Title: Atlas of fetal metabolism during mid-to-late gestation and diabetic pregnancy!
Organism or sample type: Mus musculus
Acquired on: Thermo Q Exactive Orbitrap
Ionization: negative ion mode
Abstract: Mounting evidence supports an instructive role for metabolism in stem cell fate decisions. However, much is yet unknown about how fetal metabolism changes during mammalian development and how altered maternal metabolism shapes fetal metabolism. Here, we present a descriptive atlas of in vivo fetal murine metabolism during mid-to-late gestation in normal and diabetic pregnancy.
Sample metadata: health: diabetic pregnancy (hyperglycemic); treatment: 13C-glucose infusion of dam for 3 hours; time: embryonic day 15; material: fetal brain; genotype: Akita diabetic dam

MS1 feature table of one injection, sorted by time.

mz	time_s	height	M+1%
116.9469	1135	4.9e4	-
196.9248	1135	4.7e4	-
392.7832	1135	4.6e4	-
154.9206	1135	4.3e4	-
298.8752	1135	4.2e4	-
154.8645	1135	3.9e4	-
440.7689	1135	3.7e4	-
314.8501	1135	3.6e4	-
280.8494	1135	3.5e4	-
130.9737	1135	3.5e4	-
184.9875	1135	3.4e4	-
720.6661	1135	3.3e4	-
500.7706	1135	3.3e4	-
508.7317	1135	3.1e4	-
384.8409	1135	3.1e4	-
138.9901	1135	3.1e4	-
362.7946	1135	3.0e4	-
210.8807	1135	2.9e4	-
244.8923	1135	2.9e4	-
614.6370	1135	2.9e4	-
72.9768	1135	2.7e4	-
118.9704	1135	2.6e4	-
489.7540	1135	2.6e4	-
160.9602	1135	2.5e4	-
100.9736	1135	2.4e4	-
293.1751	1135	2.4e4	-
354.8274	1135	2.3e4	-
118.9420	1135	2.2e4	-
240.8626	1135	2.1e4	-
609.6869	1135	1.9e4	-
95.9597	1135	1.8e4	-
116.9240	1139	2.7e5	-
116.9450	1139	2.6e5	-
116.9904	1139	2.2e5	-
156.9382	1139	1.1e5	-
636.6845	1139	8.6e4	-
160.9269	1139	8.6e4	-
72.9618	1139	8.4e4	-
160.9415	1139	8.3e4	-
498.7083	1139	8.0e4	-
